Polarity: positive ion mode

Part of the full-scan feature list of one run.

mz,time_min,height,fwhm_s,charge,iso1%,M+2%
337.104,8.15,5.7e3,11,-,-,-
481.268,8.15,5.5e3,3,-,-,-
726.044,8.15,5.4e3,3,-,-,-
822.530,8.15,5.1e3,7,-,-,-
707.576,8.15,5.1e3,4,-,-,-
551.232,8.15,5.0e3,6,-,-,-
540.475,8.15,4.8e3,3,-,-,-
518.324,8.15,4.7e3,4,-,-,-
591.356,8.15,4.2e3,3,-,-,-
441.302,8.15,3.9e3,5,-,-,-
742.539,8.15,2.2e4,3,1,58,-
681.575,8.15,2.1e4,3,1,48,10
824.553,8.15,1.4e4,8,-,-,-
509.265,8.15,1.1e4,4,-,-,-
359.240,8.15,7.8e3,48,-,-,-
816.583,8.15,7.7e3,4,1,32,-
608.466,8.15,5.6e3,11,1,29,-
858.598,8.15,5.2e3,3,1,43,-
709.504,8.15,5.2e3,5,1,41,-
774.545,8.15,5.1e3,3,-,-,-
747.488,8.15,4.7e3,6,1,46,-
825.479,8.15,4.5e3,21,-,-,-
463.206,8.15,4.1e3,3,-,-,-
457.399,8.15,3.9e3,4,-,-,-
750.534,8.16,8.7e3,5,1,37,-
651.567,8.17,1.3e4,3,1,44,-
220.023,8.17,5.2e3,11,-,-,-
523.362,8.18,4.5e3,3,-,-,-
572.369,8.18,7.6e3,4,1,30,-
865.521,8.18,4.4e3,9,-,-,-
553.365,8.19,4.5e3,2,-,-,-
550.385,8.19,8.8e3,5,-,-,-
365.301,8.19,4.0e3,3,-,-,-
590.454,8.20,3.1e4,4,1,30,-
719.629,8.20,6.2e3,4,1,45,-
310.309,8.22,3.0e4,12,1,19,-
220.026,8.22,5.0e3,7,-,-,-
383.204,8.22,1.4e4,23,-,-,-
351.288,8.22,5.8e3,2,-,-,-
284.295,8.23,3.9e4,3,1,18,-
365.198,8.23,1.1e4,3,-,-,-
473.297,8.23,3.4e4,2,1,23,-
451.316,8.23,1.8e4,3,1,24,-
291.269,8.23,7.5e3,3,-,-,-
353.242,8.23,4.9e3,3,-,-,-
199.187,8.24,8.9e3,75,-,-,-
494.567,8.24,9.0e3,4,1,35,-
158.153,8.24,4.0e3,34,-,-,-
494.563,8.25,8.5e3,4,1,37,-
194.153,8.25,1.8e4,112,-,-,-
343.285,8.25,5.3e3,20,2,50,-
444.332,8.26,1.8e4,92,-,-,-
744.593,8.26,6.2e3,3,-,-,-
341.303,8.26,4.8e3,4,-,-,-
762.589,8.26,2.1e4,18,-,-,-
788.611,8.26,1.8e4,14,-,-,-
734.567,8.27,6.9e3,18,-,-,-
548.378,8.27,4.5e3,3,-,-,-
471.335,8.28,4.0e3,3,-,-,-
336.324,8.30,1.3e4,3,1,23,-
354.284,8.30,8.4e3,30,-,-,-
568.430,8.30,5.6e3,2,-,-,-
399.250,8.30,5.4e3,11,-,-,-
744.594,8.31,6.3e3,2,-,-,-
220.026,8.31,4.7e3,2,-,-,-
301.072,8.31,4.6e3,3,-,-,-
610.578,8.31,4.3e3,4,1,45,-
428.334,8.32,6.1e3,14,-,-,-
516.384,8.32,4.1e3,17,-,-,-
372.292,8.35,1.3e4,4,1,22,8
794.582,8.35,4.3e3,3,-,-,-
744.595,8.35,5.4e3,2,-,-,-
217.107,8.36,8.0e3,3,-,-,-
236.070,8.37,6.6e3,5,-,-,-
429.316,8.37,5.2e3,3,-,-,-
752.526,8.37,4.5e3,9,1,33,-
341.303,8.37,2.1e4,3,1,19,-
312.091,8.37,5.9e3,4,1,16,23
425.214,8.38,1.3e4,54,-,-,-
534.390,8.38,6.3e3,7,1,27,-
357.137,8.39,8.8e3,77,-,-,-
633.149,8.39,6.4e3,3,1,55,-
371.102,8.39,4.8e3,3,-,-,-
355.071,8.39,4.4e3,4,-,-,-
220.023,8.40,5.6e3,13,-,-,-
248.055,8.41,4.6e3,19,-,-,-
744.593,8.42,4.3e3,2,-,-,-
299.138,8.43,5.9e3,3,-,-,-
820.613,8.43,3.8e3,4,1,44,-
487.280,8.44,6.3e3,21,-,-,-
788.608,8.45,9.3e3,11,-,-,-
686.438,8.45,6.3e3,13,1,25,-
522.596,8.45,1.2e4,4,1,33,8
229.139,8.45,1.0e4,20,-,-,-
406.265,8.45,6.2e3,24,-,-,-
776.585,8.45,5.9e3,3,1,26,-
607.388,8.45,4.0e3,13,1,45,-
663.452,8.46,3.2e4,7,-,-,-
708.507,8.46,2.6e4,12,1,39,11
280.098,8.46,4.2e3,4,-,-,-
166.108,8.46,7.1e3,3,-,-,-
732.560,8.47,1.6e4,4,1,38,-
685.434,8.47,1.4e4,13,-,-,-
737.517,8.47,6.3e3,4,1,38,16
567.377,8.48,8.5e3,3,1,29,-
688.535,8.48,2.1e4,4,1,39,10
693.492,8.49,1.0e4,4,1,36,10
428.334,8.50,5.6e3,11,-,-,-
644.508,8.50,2.4e4,4,1,37,-
649.464,8.50,1.9e4,4,1,37,7
645.510,8.50,8.2e3,4,-,-,-
284.296,8.51,2.1e4,1,-,-,-
209.202,8.51,1.7e4,2,-,-,-
332.332,8.51,1.6e4,1,-,-,-
280.095,8.51,6.5e3,26,-,-,-
788.618,8.51,8.2e3,3,-,-,-
605.437,8.52,3.5e4,4,1,33,-
600.482,8.52,2.6e4,4,1,32,-
427.304,8.52,7.3e3,14,-,-,-
247.167,8.52,5.0e3,14,-,-,-
556.455,8.52,2.1e4,4,1,30,6
584.487,8.52,7.3e3,4,1,37,-
472.358,8.52,4.8e3,4,-,-,-
628.512,8.52,4.3e3,4,1,43,-
517.386,8.53,3.1e4,4,1,27,6
473.362,8.53,1.2e4,4,1,27,-
540.462,8.53,7.4e3,4,1,35,9
261.130,8.56,9.7e3,30,-,-,-
229.142,8.56,1.0e4,5,-,-,-
185.114,8.56,7.4e3,62,-,-,-
236.073,8.58,6.3e3,6,1,16,-
247.163,8.58,4.8e3,2,-,-,-
261.133,8.59,9.4e3,4,-,-,-
429.240,8.59,7.9e3,4,1,26,13
413.474,8.60,2.8e4,3,1,5,-
149.023,8.60,1.3e4,5,-,-,-
121.028,8.60,4.6e3,5,-,-,-
167.033,8.60,3.8e3,4,-,-,-
165.112,8.60,4.5e3,90,-,-,-
166.105,8.61,8.7e3,34,-,-,-
162.102,8.61,4.2e3,152,-,-,-
229.142,8.62,9.0e3,2,-,-,-
354.284,8.62,5.2e3,18,-,-,-
401.340,8.65,3.7e4,3,1,28,5
234.040,8.65,2.4e4,139,1,14,-
830.564,8.65,9.8e3,3,1,36,-
794.590,8.65,4.4e3,3,-,-,-
780.550,8.66,4.0e4,3,1,38,-
804.549,8.66,3.2e4,3,1,40,-
261.130,8.66,1.1e4,39,-,-,-
768.579,8.66,7.4e3,3,1,39,23
220.023,8.66,6.7e3,27,-,-,-
136.021,8.66,6.0e3,169,-,-,-
832.579,8.66,5.8e3,4,1,41,-
828.548,8.66,5.3e3,3,1,38,-
711.540,8.66,5.0e3,3,1,41,-
811.598,8.66,3.9e3,7,-,-,-
383.204,8.66,5.7e3,29,-,-,-
349.183,8.66,5.2e3,43,-,-,-
248.055,8.66,4.9e3,27,-,-,-
459.301,8.67,9.2e3,3,1,33,-
481.283,8.67,5.7e3,3,1,29,-
247.167,8.67,4.0e3,14,-,-,-
403.236,8.67,4.3e3,4,1,31,-
550.627,8.69,7.7e3,5,1,43,11
236.070,8.69,6.0e3,5,-,-,-
229.142,8.74,8.5e3,5,-,-,-
236.070,8.74,4.8e3,4,-,-,-
321.314,8.75,1.1e4,3,1,22,-
163.098,8.77,4.1e3,30,-,-,-
229.139,8.80,8.0e3,10,-,-,-
229.142,8.83,8.1e3,3,-,-,-
312.326,8.84,1.4e4,4,1,21,3
441.297,8.87,7.9e3,7,1,30,-
166.106,8.87,7.3e3,18,-,-,-
419.311,8.87,4.2e3,3,-,-,-
236.070,8.90,4.1e3,18,-,-,-
520.508,8.91,1.3e4,7,1,38,8
560.501,8.91,8.7e3,8,-,-,-
284.296,9.00,2.6e4,2,-,-,-
332.334,9.00,1.8e4,2,-,-,-
310.313,9.00,9.8e3,1,-,-,-
393.210,9.00,7.7e3,2,-,-,-
212.070,9.00,6.7e3,1,-,-,-
316.929,9.00,5.9e3,2,-,-,-
167.991,9.00,5.2e3,2,-,-,-
229.139,9.01,8.0e3,6,-,-,-
147.931,9.02,2.1e4,65,-,-,-
220.026,9.19,5.3e3,3,-,-,-
149.931,9.20,2.0e4,62,1,2,-
229.139,9.21,6.4e3,9,-,-,-
220.023,9.24,5.2e3,7,-,-,-
279.096,9.24,8.6e3,5,1,20,-
229.142,9.25,6.6e3,2,-,-,-
229.139,9.35,7.0e3,2,-,-,-
236.070,9.38,4.1e3,8,-,-,-
102.090,9.39,3.8e3,40,-,-,-
429.371,9.46,9.4e3,3,1,26,-
429.377,9.46,7.7e3,3,-,-,-
236.070,9.49,4.1e3,5,-,-,-
